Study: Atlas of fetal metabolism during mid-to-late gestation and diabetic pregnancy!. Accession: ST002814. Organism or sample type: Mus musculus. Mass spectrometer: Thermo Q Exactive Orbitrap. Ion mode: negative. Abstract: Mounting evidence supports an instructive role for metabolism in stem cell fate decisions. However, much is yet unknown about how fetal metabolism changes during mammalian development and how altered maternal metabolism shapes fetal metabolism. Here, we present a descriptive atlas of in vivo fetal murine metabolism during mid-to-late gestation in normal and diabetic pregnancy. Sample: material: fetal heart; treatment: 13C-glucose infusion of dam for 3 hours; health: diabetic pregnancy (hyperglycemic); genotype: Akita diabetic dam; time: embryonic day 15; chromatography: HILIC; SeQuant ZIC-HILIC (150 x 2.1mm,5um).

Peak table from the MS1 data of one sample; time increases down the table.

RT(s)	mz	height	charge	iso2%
1379	207.1383	2.6e4	-	-
1379	278.1871	2.6e4	-	-
1379	499.1488	2.1e4	-	-
1379	316.0444	2.1e4	-	-
1379	248.1653	1.9e4	-	-
1379	485.1329	1.8e4	-	-
1379	133.9905	1.6e4	-	-
1379	236.1652	1.6e4	-	-
1379	498.8281	1.5e4	-	-
1379	233.9237	1.4e4	-	-
1379	393.9562	1.3e4	-	-
1379	287.9925	1.1e4	-	-
1379	192.9106	1.1e4	-	-
1379	95.0039	1.0e4	-	-
1379	286.0130	9.4e3	-	-
1379	430.8181	9.0e3	-	-
1379	155.9458	8.9e3	-	-
1383	182.9379	8.3e4	-	-
1383	233.1904	3.9e4	-	-
1383	182.8990	3.9e4	-	-
1383	105.9347	2.7e4	-	-
1383	133.0646	2.3e4	-	-
1383	160.0756	2.1e4	-	-
1383	94.9690	2.1e4	-	-
1383	310.9017	1.6e4	-	-
1383	329.2878	1.3e4	-	-
1383	222.0203	1.1e4	-	-
1383	147.0288	9.6e3	-	-
1383	169.1222	9.0e3	-	-
1383	127.0136	8.9e3	-	-
1386	182.9553	8.0e4	-	-
1386	235.9530	5.6e4	-	-
1386	194.9393	3.3e4	-	-
1386	248.9728	2.9e4	-	-
1386	123.9008	2.4e4	-	-
1386	398.8722	2.4e4	-	-
1386	156.9539	1.8e4	-	-
1386	420.8536	1.6e4	-	-
1386	484.8787	1.5e4	-	-
1386	94.9761	1.4e4	-	-
1386	158.9106	1.3e4	-	-
1386	632.1717	1.3e4	-	-
1386	313.9306	1.3e4	-	-
1386	167.0814	1.1e4	-	-
1386	219.2104	1.0e4	-	-
1386	198.9661	9.2e3	-	-
1389	167.1179	1.7e4	-	-
1389	160.9104	1.5e4	-	-
1389	510.8751	1.3e4	-	-
1389	496.8364	1.1e4	-	-
1389	432.8981	1.1e4	-	-
1389	101.9796	1.1e4	-	-
1392	120.0442	3.3e4	-	-
1392	127.9469	1.3e4	-	-
1392	380.8618	9.8e3	-	-
1392	184.9258	9.7e3	-	-
1392	77.9683	9.5e3	-	-
1396	182.9354	1.1e5	-	-
1396	184.9334	3.3e4	-	-
1396	358.8801	3.2e4	-	-
1396	208.9339	2.3e4	-	-
1396	182.9275	1.7e4	-	-
1396	166.0784	1.7e4	-	-
1396	224.9299	1.0e4	-	-
1396	213.0661	1.0e4	-	-
1396	357.8836	9.1e3	-	-
1399	411.0892	5.0e4	1	-
1399	343.0630	4.2e4	-	-
1399	167.0526	1.9e4	-	-
1403	182.9908	9.6e4	-	-
1403	182.9386	7.1e4	-	-
1403	183.0293	3.9e4	-	-
1403	184.9888	3.3e4	-	-
1403	242.1029	9.6e3	-	-
1410	94.9691	2.4e4	-	-
1410	116.9332	2.2e4	-	-
1410	436.8567	1.1e4	-	-
1410	359.8797	9.9e3	-	-
1414	182.9744	2.8e4	-	-
1414	335.9017	2.1e4	-	-
1414	166.0605	1.6e4	-	-
1414	338.8948	1.1e4	-	-
1417	169.0843	1.2e4	-	-
1421	114.9350	4.7e4	-	-
1421	184.9371	4.2e4	-	-
1421	186.9326	1.8e4	-	-
1421	166.0462	1.8e4	-	-
1421	531.9826	9.1e3	-	-
1425	184.9532	2.7e4	-	-
1425	136.9473	1.6e4	-	-
1428	137.9393	1.6e5	-	-
1428	94.9823	1.4e4	-	-
1428	94.9762	1.4e4	-	-
1432	396.0251	2.9e4	-	-
1432	139.9369	2.8e4	-	-
1432	126.9038	1.3e4	-	-
1432	169.0848	1.3e4	-	-
1432	414.8752	1.0e4	-	-
1432	569.9676	9.7e3	-	-
1435	96.9835	2.0e4	-	-
1439	398.0205	1.4e4	-	-
1439	241.0717	9.3e3	-	-
1443	182.9381	8.5e4	-	-
1443	167.0527	2.0e4	-	-
1443	540.8309	1.0e4	-	-
1443	381.9048	9.6e3	-	-
1443	441.8713	9.3e3	-	-
1443	132.0290	9.2e3	-	-
1446	184.9669	6.8e4	-	-
1446	439.8752	1.1e4	-	-
1446	187.1329	9.2e3	-	-
1446	100.0027	8.8e3	-	-
1450	277.9310	2.6e4	-	-
1450	182.9456	1.8e4	-	-
1450	402.8869	1.6e4	-	-
1450	259.1060	1.0e4	-	-
1453	336.8981	7.8e4	-	-
1453	275.9349	4.1e4	-	-
1453	257.9244	4.1e4	-	-
1453	182.9983	2.4e4	-	-
1453	185.0269	2.0e4	-	-
1453	146.9862	1.2e4	-	-
1453	514.0151	1.0e4	-	-
1453	279.9063	9.3e3	-	-
1453	518.8485	8.9e3	-	-
1457	184.9318	3.3e4	-	-
1457	302.9276	2.9e4	-	-
1457	166.0291	2.4e4	-	-
1457	440.8718	2.3e4	-	-
1457	144.9662	9.6e3	-	-
1457	275.0920	9.5e3	-	-
1457	196.0968	9.0e3	-	-
1461	166.0757	2.6e4	-	-
1461	94.9891	2.1e4	-	-
1461	219.2101	9.1e3	-	-
1461	226.1806	9.0e3	-	-
1464	182.9552	8.2e4	-	-
1464	183.0286	4.9e4	-	-
1464	337.8978	1.8e4	-	-
1464	340.2028	1.2e4	-	-
1464	97.0394	9.3e3	-	-
1468	259.9205	2.7e4	-	-
1468	169.0860	1.3e4	-	-
1468	213.1487	9.1e3	-	-
1468	180.0657	8.8e3	-	-
1471	380.9051	3.8e4	-	-
1471	172.1412	1.0e4	-	-
1471	197.0814	8.8e3	-	-
1475	184.9689	2.0e4	-	-
1475	145.0858	1.0e4	-	-
1479	379.9085	2.0e4	-	-
1479	213.0148	1.2e4	-	-
1479	279.2327	9.6e3	-	-
1482	184.9900	2.4e4	-	-
1482	241.9645	1.8e4	-	-
1482	327.1800	1.1e4	-	-
1482	83.0237	1.1e4	-	-
1482	168.0654	9.0e3	-	-
1486	242.9608	3.6e4	-	-
1486	184.9370	3.6e4	-	-
1486	166.0298	2.6e4	-	-
1486	94.9692	2.0e4	-	-
1486	167.0526	1.8e4	-	-
1486	480.8641	1.3e4	-	-
1486	267.1600	9.6e3	-	-
1486	125.0344	9.4e3	-	-
1486	462.8536	9.3e3	-	-
1486	167.0813	8.9e3	-	-
1489	112.9597	5.3e4	-	-
1489	94.9917	4.0e4	-	-
1489	182.9965	3.5e4	-	-
1489	301.9313	1.4e4	-	-
1489	471.0085	1.3e4	-	-
1489	184.9949	1.3e4	-	-
1489	469.0117	1.1e4	-	-
1497	182.9554	8.5e4	-	-
1497	242.2202	1.0e4	-	-
1497	211.1082	9.3e3	-	-
1500	166.0460	2.3e4	-	-
1504	182.9789	2.1e4	-	-
1504	374.0434	1.0e4	-	-
1504	88.0472	1.0e4	-	-
1504	258.1132	9.4e3	-	-
1504	178.0658	9.0e3	-	-
1508	182.9298	3.6e4	-	-
1508	324.9097	1.3e4	-	-
1508	311.1610	1.1e4	-	-
1511	167.0526	2.0e4	-	-
1511	436.0380	1.0e4	-	-
1514	124.0391	1.0e4	-	-
1514	263.9467	9.5e3	-	-
1518	106.0398	1.8e5	-	-
1518	166.0606	2.1e4	-	-
1518	109.0395	2.1e4	-	-
1518	113.0344	1.1e4	-	-
1518	241.0715	9.2e3	-	-
1518	200.0922	8.9e3	-	-
1522	182.8973	5.5e4	-	-
1522	387.1850	1.1e4	-	-
1522	94.9823	1.0e4	-	-
